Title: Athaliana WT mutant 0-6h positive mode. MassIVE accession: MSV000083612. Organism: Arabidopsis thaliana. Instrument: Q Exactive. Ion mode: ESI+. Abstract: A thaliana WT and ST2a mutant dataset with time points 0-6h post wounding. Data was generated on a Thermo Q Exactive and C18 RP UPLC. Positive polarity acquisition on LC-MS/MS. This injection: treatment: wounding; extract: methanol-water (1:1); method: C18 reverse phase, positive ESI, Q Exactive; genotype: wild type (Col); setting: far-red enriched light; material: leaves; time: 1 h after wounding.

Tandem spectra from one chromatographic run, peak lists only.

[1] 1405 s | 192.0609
64.9278 / 52 | 68.9826 / 214 | 82.0142 / 120 | 86.9931 / 233 | 100.0246 / 378 | 105.0034 / 334 | 110.0089 / 88 | 118.0349 / 113 | 123.9645 / 47 | 128.0192 / 1000 | 146.0294 / 153 | 151.0291 / 53 | 169.0343 / 119 | 169.0394 / 73

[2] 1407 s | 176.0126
60.9871 / 72 | 63.0027 / 48 | 78.9975 / 386 | 81.0009 / 31 | 97.0079 / 957 | 106.9921 / 377 | 120.0234 / 33 | 125.0025 / 1000 | 148.0183 / 40 | 158.0026 / 244 | 166.0287 / 31 | 176.0131 / 158

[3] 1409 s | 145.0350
60.9871 / 159 | 62.9297 / 34 | 75.0266 / 37 | 78.9975 / 180 | 93.0369 / 43 | 97.0079 / 202 | 99.0035 / 39 | 121.9661 / 37 | 122.0193 / 1000

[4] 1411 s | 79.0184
56.9654 / 1000 | 58.5051 / 116 | 63.9983 / 109 | 67.5104 / 292 | 76.5157 / 78 | 79.0217 / 124

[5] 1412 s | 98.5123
56.0501 / 104 | 57.0453 / 36 | 72.0449 / 47 | 72.9376 / 333 | 77.9993 / 417 | 87.0045 / 1000 | 90.9481 / 159

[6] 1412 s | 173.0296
60.9870 / 94 | 72.9377 / 56 | 78.9975 / 92 | 80.9932 / 87 | 90.9036 / 233 | 97.0079 / 147 | 99.0036 / 511 | 104.0089 / 51 | 122.0193 / 1000 | 131.9298 / 51 | 131.9741 / 57 | 132.0036 / 167 | 149.9402 / 126 | 150.0140 / 845

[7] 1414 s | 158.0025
54.9475 / 51 | 56.9654 / 58 | 60.9870 / 43 | 70.9423 / 67 | 78.9975 / 256 | 97.0079 / 1000 | 106.9921 / 285 | 111.9685 / 104 | 112.1123 / 39 | 125.0025 / 943 | 129.9788 / 57

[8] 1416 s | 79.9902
50.6041 / 425 | 52.6441 / 429 | 57.2751 / 471 | 57.7284 / 480 | 58.9614 / 738 | 63.0003 / 1000 | 63.3871 / 407

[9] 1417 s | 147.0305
55.0549 / 39 | 56.0582 / 50 | 60.9870 / 103 | 61.0113 / 42 | 64.9278 / 31 | 78.9975 / 121 | 97.0079 / 206 | 102.0457 / 30 | 120.0558 / 48 | 122.0193 / 49 | 123.9643 / 74 | 124.0149 / 1000 | 142.0253 / 110

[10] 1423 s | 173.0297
60.9870 / 74 | 72.9376 / 57 | 78.9975 / 86 | 80.9931 / 80 | 90.9036 / 308 | 97.0079 / 151 | 99.0036 / 502 | 104.0089 / 62 | 122.0193 / 1000 | 131.9296 / 64 | 131.9742 / 66 | 132.0035 / 189 | 149.9402 / 171 | 150.0141 / 914

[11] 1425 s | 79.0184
56.9654 / 1000 | 58.5052 / 107 | 63.9984 / 60 | 67.5105 / 274 | 79.0217 / 61

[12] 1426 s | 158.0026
54.9475 / 84 | 56.9654 / 56 | 60.9870 / 47 | 70.0657 / 34 | 70.9423 / 90 | 78.9975 / 323 | 88.9527 / 41 | 97.0080 / 1000 | 106.9922 / 282 | 111.9685 / 159 | 125.0026 / 855 | 129.9788 / 67

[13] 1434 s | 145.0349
60.9871 / 130 | 62.9296 / 44 | 75.0266 / 45 | 78.9975 / 183 | 93.0369 / 79 | 97.0079 / 294 | 99.0036 / 35 | 121.9662 / 56 | 122.0193 / 1000

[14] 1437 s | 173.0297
60.9870 / 72 | 72.9377 / 42 | 78.9975 / 80 | 80.9931 / 76 | 90.9036 / 311 | 97.0079 / 162 | 99.0036 / 520 | 104.0088 / 48 | 122.0193 / 1000 | 131.9296 / 72 | 131.9741 / 53 | 132.0035 / 199 | 149.9401 / 181 | 150.0140 / 879

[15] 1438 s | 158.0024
54.9475 / 102 | 56.9654 / 42 | 60.9870 / 44 | 70.9423 / 121 | 78.9975 / 329 | 88.9528 / 58 | 97.0079 / 1000 | 106.9921 / 265 | 111.9685 / 204 | 112.0759 / 31 | 125.0025 / 836 | 129.9788 / 93

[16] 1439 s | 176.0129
60.9870 / 70 | 78.9975 / 313 | 81.0009 / 43 | 97.0079 / 1000 | 106.9922 / 355 | 125.0026 / 873 | 158.0027 / 241 | 176.0132 / 124

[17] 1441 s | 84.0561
56.0501 / 233 | 67.0296 / 12 | 84.0561 / 1000

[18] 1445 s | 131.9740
56.9654 / 39 | 60.9870 / 152 | 61.0113 / 414 | 68.0500 / 65 | 72.9376 / 74 | 78.9975 / 193 | 80.9932 / 77 | 86.0968 / 30 | 90.9036 / 56 | 97.0079 / 423 | 99.0036 / 758 | 104.0089 / 34 | 122.0193 / 1000

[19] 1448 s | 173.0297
56.9654 / 65 | 60.9870 / 81 | 78.9975 / 86 | 80.9932 / 84 | 90.9036 / 375 | 97.0079 / 126 | 99.0036 / 471 | 104.0089 / 61 | 122.0193 / 1000 | 131.9296 / 81 | 131.9741 / 59 | 132.0035 / 194 | 149.9402 / 212 | 150.0140 / 856

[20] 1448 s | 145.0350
60.9871 / 98 | 62.9296 / 34 | 75.0266 / 49 | 78.9975 / 144 | 93.0370 / 94 | 97.0079 / 326 | 99.0035 / 32 | 121.9662 / 49 | 122.0193 / 1000

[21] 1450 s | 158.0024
54.9475 / 155 | 56.9654 / 52 | 60.9870 / 66 | 63.0027 / 37 | 70.9423 / 163 | 78.9975 / 315 | 88.9528 / 74 | 97.0079 / 1000 | 106.9922 / 319 | 111.9685 / 332 | 112.0759 / 39 | 125.0025 / 978 | 129.9789 / 136

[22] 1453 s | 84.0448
56.0501 / 197 | 67.0547 / 9 | 84.0448 / 1000

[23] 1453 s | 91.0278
56.9654 / 1000 | 59.0068 / 48 | 65.0392 / 43 | 68.0121 / 141 | 72.9377 / 68 | 79.0184 / 38

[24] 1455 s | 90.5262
56.9654 / 1000 | 70.0130 / 73 | 79.0183 / 138

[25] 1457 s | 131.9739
56.9654 / 35 | 60.9870 / 106 | 61.0112 / 306 | 72.9376 / 69 | 78.9975 / 183 | 80.9930 / 53 | 86.0968 / 45 | 90.9035 / 89 | 97.0079 / 354 | 99.0035 / 689 | 122.0192 / 1000 | 126.9981 / 32

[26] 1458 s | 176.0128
60.9870 / 78 | 63.0027 / 44 | 78.9975 / 379 | 81.0009 / 54 | 97.0079 / 950 | 106.9921 / 390 | 120.0236 / 34 | 122.0192 / 40 | 125.0025 / 1000 | 148.0183 / 31 | 158.0026 / 275 | 176.0132 / 116

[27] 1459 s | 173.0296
60.9870 / 69 | 67.0547 / 58 | 67.9354 / 63 | 78.9974 / 75 | 80.9931 / 58 | 90.9035 / 347 | 97.0079 / 130 | 99.0035 / 485 | 122.0192 / 1000 | 131.9296 / 77 | 131.9743 / 68 | 132.0034 / 210 | 149.9401 / 211 | 150.0139 / 798

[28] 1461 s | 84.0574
56.0501 / 238 | 57.0454 / 7 | 84.0561 / 1000

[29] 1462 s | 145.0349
60.9870 / 106 | 62.9296 / 54 | 75.0266 / 73 | 78.9975 / 134 | 84.9602 / 35 | 93.0370 / 143 | 97.0079 / 355 | 99.0036 / 34 | 99.0443 / 40 | 121.9662 / 61 | 122.0193 / 1000

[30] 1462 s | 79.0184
56.9654 / 1000 | 58.5053 / 105 | 63.9983 / 53 | 67.5104 / 273 | 76.5157 / 47 | 79.0183 / 35 | 79.0216 / 34

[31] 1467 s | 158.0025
54.9475 / 162 | 56.9653 / 33 | 60.9870 / 36 | 70.0656 / 47 | 70.9423 / 181 | 78.9975 / 261 | 88.9527 / 63 | 97.0079 / 1000 | 106.9921 / 246 | 111.9685 / 371 | 125.0025 / 806 | 129.9788 / 160 | 139.9629 / 33

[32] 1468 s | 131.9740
56.9654 / 30 | 60.9871 / 126 | 61.0112 / 334 | 68.0500 / 45 | 72.9376 / 86 | 78.9975 / 188 | 80.9932 / 46 | 86.0969 / 49 | 90.9036 / 64 | 97.0079 / 363 | 99.0035 / 763 | 104.0088 / 32 | 122.0193 / 1000

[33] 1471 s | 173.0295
56.9654 / 90 | 60.9871 / 79 | 67.0547 / 67 | 67.9354 / 94 | 72.9376 / 60 | 78.9975 / 82 | 90.9036 / 462 | 97.0079 / 176 | 99.0036 / 500 | 122.0193 / 1000 | 131.9297 / 116 | 132.0035 / 205 | 149.9402 / 267 | 150.0140 / 885

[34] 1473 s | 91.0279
56.9654 / 1000 | 65.0392 / 50 | 68.0121 / 83 | 70.0131 / 31 | 72.9376 / 100 | 74.0480 / 53 | 79.0184 / 68

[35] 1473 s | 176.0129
60.9870 / 51 | 78.9975 / 316 | 81.0009 / 41 | 84.9601 / 33 | 97.0079 / 1000 | 106.9921 / 333 | 122.0192 / 37 | 125.0025 / 934 | 158.0026 / 286 | 176.0131 / 136

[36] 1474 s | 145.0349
60.9871 / 110 | 62.9296 / 54 | 75.0266 / 74 | 78.9975 / 158 | 84.9602 / 47 | 93.0370 / 140 | 97.0079 / 345 | 99.0036 / 31 | 99.0443 / 50 | 121.9661 / 64 | 122.0193 / 1000

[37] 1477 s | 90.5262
56.9654 / 1000 | 70.0131 / 40 | 79.0183 / 101

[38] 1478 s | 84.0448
56.0501 / 202 | 84.0449 / 1000

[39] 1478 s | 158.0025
54.9475 / 211 | 56.9654 / 53 | 60.9871 / 52 | 67.0548 / 45 | 70.0657 / 37 | 70.9423 / 272 | 78.9975 / 323 | 88.9527 / 92 | 97.0079 / 1000 | 106.9921 / 308 | 111.9685 / 457 | 125.0025 / 986 | 129.9788 / 192 | 139.9631 / 42

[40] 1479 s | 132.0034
60.9870 / 106 | 61.0112 / 245 | 68.0501 / 42 | 72.9377 / 55 | 78.9975 / 188 | 80.9932 / 52 | 86.0970 / 31 | 90.9036 / 66 | 97.0079 / 423 | 99.0036 / 704 | 104.0090 / 33 | 122.0193 / 1000

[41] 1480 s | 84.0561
56.0501 / 233 | 84.0561 / 1000

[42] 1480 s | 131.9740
60.9871 / 130 | 61.0112 / 320 | 68.0500 / 53 | 72.9376 / 68 | 78.9975 / 203 | 80.9931 / 68 | 90.9036 / 94 | 90.9480 / 32 | 94.0365 / 34 | 97.0079 / 371 | 99.0035 / 759 | 122.0193 / 1000

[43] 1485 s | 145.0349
60.9871 / 100 | 62.9296 / 49 | 75.0266 / 96 | 78.9975 / 137 | 84.9602 / 42 | 93.0370 / 184 | 97.0079 / 356 | 99.0035 / 37 | 99.0443 / 59 | 104.0088 / 31 | 121.9661 / 79 | 122.0193 / 1000

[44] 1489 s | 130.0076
60.9871 / 89 | 78.9975 / 207 | 84.0449 / 48 | 84.0812 / 43 | 88.9530 / 88 | 88.9906 / 31 | 97.0079 / 1000 | 102.0221 / 39 | 107.0009 / 54 | 120.0236 / 161

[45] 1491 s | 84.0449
56.0501 / 190 | 84.0449 / 1000

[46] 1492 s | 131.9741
60.9871 / 133 | 61.0113 / 340 | 68.0501 / 50 | 72.9377 / 87 | 78.9975 / 177 | 80.9931 / 49 | 86.0970 / 52 | 90.9036 / 91 | 97.0080 / 392 | 99.0036 / 750 | 105.0451 / 35 | 122.0193 / 1000

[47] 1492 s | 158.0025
54.9475 / 201 | 56.9654 / 40 | 60.9870 / 50 | 63.0027 / 43 | 70.9423 / 264 | 78.9975 / 308 | 88.9527 / 96 | 97.0079 / 999 | 106.9921 / 333 | 111.9685 / 545 | 112.0758 / 45 | 125.0025 / 1000 | 129.9789 / 225 | 139.9630 / 57

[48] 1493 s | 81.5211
56.9654 / 1000 | 69.9711 / 56 | 79.0547 / 181

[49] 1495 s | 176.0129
60.9870 / 79 | 78.9975 / 366 | 81.0008 / 36 | 84.9602 / 53 | 88.9529 / 38 | 97.0079 / 987 | 106.9921 / 338 | 122.0194 / 50 | 125.0025 / 1000 | 130.0168 / 35 | 158.0027 / 227 | 176.0131 / 144

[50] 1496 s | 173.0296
56.9654 / 99 | 60.9871 / 89 | 67.0548 / 91 | 67.9354 / 106 | 78.9975 / 90 | 80.9932 / 94 | 90.9036 / 544 | 97.0079 / 138 | 99.0035 / 536 | 122.0193 / 1000 | 131.9296 / 121 | 132.0035 / 197 | 149.9401 / 281 | 150.0140 / 798

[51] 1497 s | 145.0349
60.9870 / 94 | 62.9296 / 63 | 75.0266 / 104 | 78.9975 / 141 | 84.9602 / 60 | 93.0370 / 174 | 97.0079 / 375 | 99.0035 / 43 | 99.0443 / 70 | 121.9662 / 79 | 122.0193 / 1000

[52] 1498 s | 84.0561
56.0501 / 195 | 67.0297 / 9 | 67.0549 / 9 | 84.0561 / 1000

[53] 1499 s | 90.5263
56.9654 / 1000 | 70.0132 / 67 | 79.0183 / 122
